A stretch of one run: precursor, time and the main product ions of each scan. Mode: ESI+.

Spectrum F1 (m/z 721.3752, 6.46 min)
minor [<10%]:
89.0598 183.1307 243.1717 275.1990 281.1038 301.0331 396.1259 423.1930 440.3805 600.0901 622.4026 641.4935
moderate [10-30%]:
215.0973 274.1876 289.1836 298.9981 407.2056 601.4260 619.4329 620.4399 621.4404
major [>30%]:
721.3792

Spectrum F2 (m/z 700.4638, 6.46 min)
moderate [10-30%]:
134.0926 295.6867 321.1958 599.4329 601.4750 640.3396
major [>30%]:
227.2015 228.2089 254.1490 331.7448 353.2571 371.1606 501.8206 600.4574 605.4217 606.4174 619.4344 620.4331 685.4768 692.9518 697.4160 700.4671

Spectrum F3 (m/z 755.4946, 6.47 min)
moderate [10-30%]:
98.1072 118.0844 133.0838 134.0881 177.1145 233.0676 255.2233 269.2526 305.2349 315.2886 326.1922 339.2822 362.7620 444.1347 581.3104 656.4873 658.6110 658.6538 659.5067 691.9720 741.9467
major [>30%]:
658.5126

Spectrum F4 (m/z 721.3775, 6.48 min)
minor [<10%]:
233.0677 330.7391 337.2056 353.1900 354.2293 354.8919 371.1579 396.2052 411.3077 495.2736 559.3638 641.3463 713.9769 715.3746
moderate [10-30%]:
133.0859 137.0577 595.3419 601.4208 619.4299 620.4722 641.4752
major [>30%]:
721.3796

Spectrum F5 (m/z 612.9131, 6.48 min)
moderate [10-30%]:
89.0636 102.0708 146.0945 155.0954 201.1668 221.1483 228.2000 241.1363 247.2016 302.1448 334.1426 396.7791 598.4211 603.9016 604.4022 604.7303 610.7189
major [>30%]:
133.0852 227.2007 531.3860 532.3898 612.9195

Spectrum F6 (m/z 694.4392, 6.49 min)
moderate [10-30%]:
89.0561 127.0760 137.1322 144.0736 177.1091 221.1434 239.1278 253.0347 273.1845 275.1299 301.2919 321.2030 346.2419 493.0817 500.5701 561.3072 563.2210 565.3130 598.4676
major [>30%]:
133.0840 600.4641 614.4800

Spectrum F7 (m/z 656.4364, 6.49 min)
moderate [10-30%]:
157.1246 269.2364 309.2001 327.2451 387.1330 503.3270 562.4429 577.2437 578.4097 647.9178 654.3727
major [>30%]:
99.0804 169.0856 216.0869 227.1983 369.2350 434.3482 479.3008 561.4000 562.4042 575.4120 656.4385

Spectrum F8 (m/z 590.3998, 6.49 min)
moderate [10-30%]:
102.0667 125.0939 133.0872 165.0873 209.1074 349.2372
major [>30%]:
119.0803 135.1213 146.1041 162.0567 177.1093 301.1504 314.2508 468.3401 509.4016 518.8132 538.8493 581.8842 583.8873 586.2434 588.0546 590.4024

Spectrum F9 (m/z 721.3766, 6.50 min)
minor [<10%]:
476.1680 620.4261
moderate [10-30%]:
133.0831 134.1064 169.1942 177.1119 179.0751 233.0889 246.1569 271.2953 333.2311 368.8187 416.3060 500.4278 531.3996 547.0947 601.4265 641.4709 642.4836 643.5834 646.6736
major [>30%]:
721.3759

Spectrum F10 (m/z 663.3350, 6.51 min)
major [>30%]:
114.0879 133.0885 141.0946 199.1194 245.1411 279.1541 303.1858 337.1043 339.2274 357.2364 394.7938 457.3787 511.3042 545.2921 584.2764 611.3873 616.4064 641.3663 660.4051 661.4288 661.4614 663.3369

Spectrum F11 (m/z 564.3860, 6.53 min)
moderate [10-30%]:
140.0717 177.1173 199.1279 305.8640 337.2021 373.2104 378.2162 410.7839 516.8773
major [>30%]:
124.0799 125.0872 188.1060 252.0334 261.2077 265.1681 283.1776 315.2031 385.1799 482.4006 487.3594 510.2638 561.3993

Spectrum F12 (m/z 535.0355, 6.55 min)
major [>30%]:
89.0606 102.0647 117.1122 146.0922 155.1014 166.0901 177.1107 179.1124 243.1461 261.0727 285.8499 295.6902 313.7455 347.9456 357.7626 357.7889 391.3177 473.3050 480.3808 483.8604 501.3147 530.9781

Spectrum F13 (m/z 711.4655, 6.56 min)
major [>30%]:
89.0599 133.0817 138.1537 160.1090 201.1076 223.1304 231.1959 292.7237 297.1757 305.1551 309.2002 355.2328 488.2204 503.3270 597.4526 611.3136 614.4906 619.4287 702.5073 703.9623 707.9534 708.0084

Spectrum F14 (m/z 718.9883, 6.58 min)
major [>30%]:
117.0885 124.1218 133.0861 190.0164 265.1646 354.2199 357.2211 391.2939 392.3051 413.2773 458.8208 482.2559 532.1878 541.2652 619.4385 621.4531 641.5775 683.4015 688.9526 701.4587 705.4771 716.5444

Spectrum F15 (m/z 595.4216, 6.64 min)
moderate [10-30%]:
89.0598 117.0906 124.0819 177.1117 189.1624 253.1832 278.7223 297.1240 298.6783 317.7078 341.3173 415.2598 482.1640 502.8094 587.4058 591.0516
major [>30%]:
133.0862 166.0977 301.2709 586.9039 589.3844 595.4194

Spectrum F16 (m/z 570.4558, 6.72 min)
moderate [10-30%]:
97.0684 177.1163 199.1240 209.1073 261.1754 279.8386 295.0716 303.1821 397.2146 405.2822 450.2638 521.3926 535.3568 535.8030 567.4185
major [>30%]:
133.0885 195.1226 280.2045 316.3120 426.7993 554.4407 570.4570

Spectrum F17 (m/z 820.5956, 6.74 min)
minor [<10%]:
89.0578 117.0912 173.0904 175.0964 178.1133 221.1364 221.1718 257.2419 353.1749 415.2843 514.4302 521.2701 610.3651 630.3680 776.4967 781.3458 817.5072
moderate [10-30%]:
113.1301 169.1926 177.1135 345.3176
major [>30%]:
820.6012

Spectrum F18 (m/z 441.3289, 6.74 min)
moderate [10-30%]:
133.0842 199.1306 367.1826 433.8014 433.8333
major [>30%]:
85.0995 122.0378 124.0887 140.0643 169.0390 177.1185 307.1515 321.7981 340.2090 340.6971 351.2014 391.8014 395.3271 424.2885 424.3633 432.8154 433.3212

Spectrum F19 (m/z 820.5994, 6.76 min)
moderate [10-30%]:
89.0580 106.0902 117.0886 170.1964 230.1151 268.9462 277.1086 307.1447 317.2499 385.2930 397.2031 401.2824 413.2494 512.2056 675.7065 722.5057 731.2697 744.4237 811.9130 816.6781
major [>30%]:
176.0923 820.5948

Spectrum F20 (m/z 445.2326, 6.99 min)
moderate [10-30%]:
82.9893 95.0849 137.0903 146.0754 199.1785 317.2111 320.1815 325.2776 333.1029 346.3346 347.3450 349.3155 365.9764 366.2160 371.1677 389.1696 401.2069 408.4625
major [>30%]:
179.0703 315.1003 443.3399 445.2370

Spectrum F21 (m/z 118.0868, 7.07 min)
moderate [10-30%]:
77.8135
major [>30%]:
118.0868

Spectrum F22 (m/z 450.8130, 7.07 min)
moderate [10-30%]:
89.0636 123.1140 135.0519 141.0921 171.1234 177.1145 178.1133 183.2086 239.1430 241.8096 243.1531 245.0539 254.1426 270.8827 292.1830 370.3281 395.8173 411.9932 415.3248 442.3307 448.3339
major [>30%]:
369.2991

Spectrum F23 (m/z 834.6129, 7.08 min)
moderate [10-30%]:
89.0591 117.0916 134.0902 161.1166 183.2102 184.0761 209.1188 221.1394 229.9189 239.1553 337.1106 380.7408 613.6994 674.9930 719.4796 819.5034 827.5471 829.4811
major [>30%]:
133.0864 175.1016 177.1135 834.6138

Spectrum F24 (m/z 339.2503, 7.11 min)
major [>30%]:
113.0942 135.0195 175.0253 208.0594 208.0995 213.1425 242.7502 265.2423 301.1985 305.2313 306.2498 311.1536 314.1519 315.1852 324.3779 337.1049

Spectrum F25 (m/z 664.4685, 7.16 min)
moderate [10-30%]:
111.1156 161.1317 213.1192 239.1675 267.0941 271.2557 307.2001 354.1953 365.2004 436.3346 527.7987 579.3705 611.4457 616.3613 638.4240 645.1219 659.4699 660.5475 661.4902 662.3063
major [>30%]:
229.0184 664.4724

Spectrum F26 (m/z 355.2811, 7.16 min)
moderate [10-30%]:
85.0995 137.1320 155.1027 173.1316 193.1200 209.1935 254.8180 268.0370 282.2881 294.1946 310.2985 314.8957 324.3921 328.1013 331.2994 332.2952 337.2747 349.3037
major [>30%]:
123.0853 254.2503 263.2386 355.2780

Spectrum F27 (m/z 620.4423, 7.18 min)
moderate [10-30%]:
116.1418 157.1196 216.9174 225.0885 229.0095 233.1738 242.9764 294.2015 311.2868 329.2006 337.1024 363.2391 385.2536 404.8301 408.4741 418.3769 427.1361 455.3739 515.2510 569.2425 617.8776
major [>30%]:
620.4418

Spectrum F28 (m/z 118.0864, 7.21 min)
moderate [10-30%]:
81.6977
major [>30%]:
118.0881

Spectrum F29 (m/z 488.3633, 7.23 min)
minor [<10%]:
132.9854 140.0693 141.0899 184.8889 211.1447 226.9476 247.0466 292.1254 309.2421 315.1959 322.1335 335.9510 342.1371 433.3628 468.3903 469.3904 478.3177 485.3020 485.5665 486.2107
moderate [10-30%]:
486.4781
major [>30%]:
488.3645

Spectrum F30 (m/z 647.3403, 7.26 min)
moderate [10-30%]:
85.1068 133.0839 173.0532 230.9117 239.0938 241.1763 268.0176 270.3268 283.2643 307.2246 323.2511 327.2018 337.8921 502.3014 503.2821 527.3915 528.3885 543.1074 556.3724 585.4395 644.4962
major [>30%]:
647.3393

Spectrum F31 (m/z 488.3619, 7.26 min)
major [>30%]:
80.9500 90.9798 133.0862 140.0715 214.2002 231.1167 233.1555 276.1132 318.1709 343.2703 358.1084 373.2603 381.8082 388.8360 391.3371 420.9547 421.1424 449.2983 463.0888 468.3441 471.9174 486.1003

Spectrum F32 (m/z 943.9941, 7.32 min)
moderate [10-30%]:
104.0728 133.0863 159.1169 169.0960 382.8191 429.2014 432.7961 472.3454 482.2824 601.1524 667.3815 711.8273 771.0945 932.6169
major [>30%]:
153.0916 172.0271 177.1225 311.1573 848.6343 941.4589 941.6479 943.9993

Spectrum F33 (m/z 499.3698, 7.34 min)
major [>30%]:
89.0607 102.0687 124.0820 133.0816 177.1141 195.1198 197.2247 210.1261 231.1262 245.1068 254.1458 273.6939 308.7527 329.2907 340.7190 349.7684 392.7472 395.7303 490.8426 493.3299 493.8542 499.3688

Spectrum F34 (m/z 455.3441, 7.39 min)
major [>30%]:
86.1057 98.0364 132.9877 177.1173 191.1198 205.1621 213.0382 243.1502 247.1373 323.2835 340.2056 351.2037 377.2117 385.6989 397.2467 399.3295 413.1726 435.3553 446.8455 447.3235 449.3004 453.3137

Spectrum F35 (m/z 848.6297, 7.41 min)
moderate [10-30%]:
89.0599 117.0865 132.9992 141.1608 177.1106 243.1595 252.1597 299.1967 329.3020 339.2935 371.2242 456.9837 465.3295 495.3492 540.3089 846.7357
major [>30%]:
133.0876 565.4551 807.9987 831.5962 837.7760 848.6337

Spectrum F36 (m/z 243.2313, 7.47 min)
moderate [10-30%]:
107.9637 111.1178 228.1140
major [>30%]:
205.1990 243.2350

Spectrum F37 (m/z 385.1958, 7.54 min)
minor [<10%]:
102.0526 165.0183 205.1761 236.0970 268.3008 273.0700 282.1646 289.9750 301.1399 337.1798 347.7192 349.3038 355.1762 369.4219 370.1712 370.3127 383.2195 383.2764 383.3231
moderate [10-30%]:
130.0852 272.0670
major [>30%]:
385.1959

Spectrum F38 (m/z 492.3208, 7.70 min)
major [>30%]:
80.0566 85.1051 124.0799 133.0886 150.0862 153.0007 183.1039 205.0495 213.1224 215.1792 233.1316 251.0484 289.1703 307.1071 315.1750 363.1722 417.2519 419.2297 445.2922 475.2946 476.3062 490.4194

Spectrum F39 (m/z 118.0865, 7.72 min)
minor [<10%]:
118.1861
moderate [10-30%]:
118.2207
major [>30%]:
118.0873

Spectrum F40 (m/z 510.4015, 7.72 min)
moderate [10-30%]:
140.0694 183.0824 256.7387 283.1676 284.1788 295.1813 336.0315 467.3975 467.8716
major [>30%]:
130.0854 148.1224 192.1794 247.1655 271.2562 303.1895 307.2649 384.1897 465.3745 493.4169 493.4230 494.4142 510.3997

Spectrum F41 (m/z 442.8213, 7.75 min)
major [>30%]:
80.9518 89.0617 102.0586 121.1018 161.1116 181.0329 188.1274 188.1576 189.1341 196.1319 206.1382 220.0350 281.0804 291.2255 306.8345 333.1801 340.2055 347.1819 381.2141 401.9195 423.1602 425.3590

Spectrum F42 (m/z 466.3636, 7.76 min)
major [>30%]:
133.0851 157.1220 185.8849 193.9968 219.0336 239.1553 240.1524 246.1817 340.7006 359.2416 378.8153 397.2344 421.3578 421.4035 422.3549 423.3564 431.3040 447.2191 449.3821 464.3353 466.3627 466.3697

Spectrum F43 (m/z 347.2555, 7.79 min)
moderate [10-30%]:
82.9421 112.1007 162.9970 175.1096 278.8951 283.2644 301.9651 303.0231 331.1984 331.2955
major [>30%]:
109.1007 160.9502 250.1244 292.1390 302.0273 331.3757 347.2591

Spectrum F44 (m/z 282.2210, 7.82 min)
moderate [10-30%]:
80.9447 82.9512 161.0184 210.1296 263.0745 264.1687
major [>30%]:
282.2200

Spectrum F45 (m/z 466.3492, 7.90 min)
moderate [10-30%]:
89.0599 97.1037 116.0990 170.0953 177.1150 211.2430 221.1513 249.2167 256.2642 262.9165 297.1312 299.2961 310.1273 406.7847 426.4835 450.4920 451.3943
major [>30%]:
133.0869 239.1456 449.3812 450.3821 466.3512

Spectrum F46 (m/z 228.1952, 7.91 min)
major [>30%]:
90.9704 92.9760 95.0868 103.0815 109.1007 127.1097 133.1046 147.8128 151.1058 156.1072 163.1494 184.0951 193.1561 201.1838 209.1592

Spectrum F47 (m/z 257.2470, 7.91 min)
major [>30%]:
120.9860 177.1702 179.9568 196.1042 239.1309 239.2539

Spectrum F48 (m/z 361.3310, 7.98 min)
minor [<10%]:
346.4267
moderate [10-30%]:
75.0279 163.0760 301.9131 314.9805 320.3234 339.2345 359.7995
major [>30%]:
85.1032 105.0383 123.1118 133.0862 151.0952 241.1022 307.2037 315.1534 341.2990

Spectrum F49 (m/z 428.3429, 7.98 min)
minor [<10%]:
301.1330
moderate [10-30%]:
86.0134 114.0921 180.0580 197.1745 224.0488 281.8074 291.1882 311.2970 339.2199 365.3259 377.8177 389.2086 391.3528 393.3492 407.8074 426.2984
major [>30%]:
183.1414 247.1808 428.3416

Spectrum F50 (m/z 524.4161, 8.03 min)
moderate [10-30%]:
132.9922 246.1132 257.2388 298.1703 313.2754 354.9331 381.3114 395.2166 479.4036 487.1009 507.3979 522.3395
major [>30%]:
89.0599 133.0816 177.1158 210.1234 239.1662 283.1876 465.3292 508.4339 521.3312 524.4182

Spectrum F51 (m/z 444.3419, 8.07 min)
moderate [10-30%]:
82.9440 114.0900 117.0907 123.0810 137.1345 142.0833 183.1253 188.1305 191.0016 199.1587 235.1482 297.2099 308.7459 337.1363 404.2466 411.3360 426.3725 429.2219
major [>30%]:
91.0558 175.0176 366.8818 444.3430

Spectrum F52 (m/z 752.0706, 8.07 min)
major [>30%]:
99.0468 111.0801 115.1134 146.0897 173.1568 175.1352 214.1609 224.1710 231.1929 241.2042 391.2430 424.8387 510.3759 514.3841 539.4356 541.1083 621.4261 645.4407 743.0776 749.3675 749.5040 752.0711

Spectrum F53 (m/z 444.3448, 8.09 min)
minor [<10%]:
86.0613 94.0756 107.0812 115.1115 122.0926 130.0943 135.1244 184.8915 189.1269 189.1679 193.1560 210.1895 217.1547 219.1424 285.2182 358.2401 358.3078 370.3127 401.7441
moderate [10-30%]:
95.0882 196.1346
major [>30%]:
444.3471

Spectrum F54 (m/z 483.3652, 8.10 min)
moderate [10-30%]:
111.1136 115.8763 169.0597 177.1304 241.0466 276.8602 289.2781 328.1950 328.2382 412.3968 413.8635 423.3523 435.3728 445.2203 464.3945 472.8118 480.3863 481.2610 481.3501 481.3819 481.4245
major [>30%]:
483.3662

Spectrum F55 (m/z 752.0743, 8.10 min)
moderate [10-30%]:
115.1157 140.1539 256.2385 458.9315 593.0882 743.0430
major [>30%]:
110.0683 173.1525 174.1440 203.1622 214.1653 231.1921 269.7191 298.7386 414.8225 421.3505 473.8757 624.5815 675.4941 749.5442 750.5521 752.0717

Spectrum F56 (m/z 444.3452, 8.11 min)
minor [<10%]:
80.9501 87.0471 95.0518 115.1158 117.0907 121.1030 133.0839 137.1414 149.1363 190.1645 206.1312 206.8911 239.2384 283.2610 285.2552 317.9476 351.0859 352.3012 409.1816 434.2652
moderate [10-30%]:
414.3337
major [>30%]:
444.3473

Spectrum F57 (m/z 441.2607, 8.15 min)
minor [<10%]:
120.0823 131.0847 149.1279 176.1369 196.1680 226.9504 306.8936 308.9308 330.0125 373.2680 406.3594 414.0333 414.3691 423.3948 425.3190 439.3338 439.3692
moderate [10-30%]:
153.0915 205.1192 215.1293 374.2634
major [>30%]:
441.2624

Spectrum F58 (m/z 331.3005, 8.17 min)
moderate [10-30%]:
151.1179 247.2214 315.1886
major [>30%]:
114.0984 140.0668 147.0836 148.0810 149.0625 191.1388 253.2180 265.2357 285.8060 311.3078 329.1969 331.2994

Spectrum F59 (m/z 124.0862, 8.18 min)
major [>30%]:
124.0875

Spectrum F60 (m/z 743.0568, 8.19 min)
major [>30%]:
115.1120 117.0916 128.9585 140.0714 173.1539 174.1564 185.0238 241.2008 249.1277 249.2006 269.7216 272.1927 286.0882 405.3018 453.2464 465.3328 469.3553 523.3913 581.4344 643.4413 723.5264 740.5331

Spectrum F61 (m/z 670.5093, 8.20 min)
major [>30%]:
111.1177 117.0894 127.0333 131.0665 133.0869 145.0534 145.1236 163.0559 177.1117 249.2289 267.1362 283.2574 290.2457 389.2475 413.2285 475.8204 558.7191 603.4299 617.2794 621.4153 668.4703 670.5168

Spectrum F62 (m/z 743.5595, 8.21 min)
major [>30%]:
115.1113 117.0282 117.0899 173.1584 175.1331 210.0885 214.1598 231.2062 232.1275 233.1783 244.8328 289.2407 327.7591 386.2958 408.2970 417.6978 419.9720 433.3249 472.2539 502.3634 598.4689 742.0270

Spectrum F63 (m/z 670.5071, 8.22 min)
moderate [10-30%]:
113.1323 117.0895 133.0885 163.0681 175.1306 232.9796 244.1679 250.1496 325.3814 326.8065 344.9706 346.7933 397.8014 440.9899 488.2247 522.9692 573.3862 663.8835 667.9824 668.4467
major [>30%]:
108.0836 670.5069

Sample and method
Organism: Homo sapiens
Mass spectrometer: maXis
Method: C18 positive ESI, maXis Q-TOF
Time: week 5.5
Material: skin swab, Face
Clinical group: healthy
Treatment: common beauty products applied
Data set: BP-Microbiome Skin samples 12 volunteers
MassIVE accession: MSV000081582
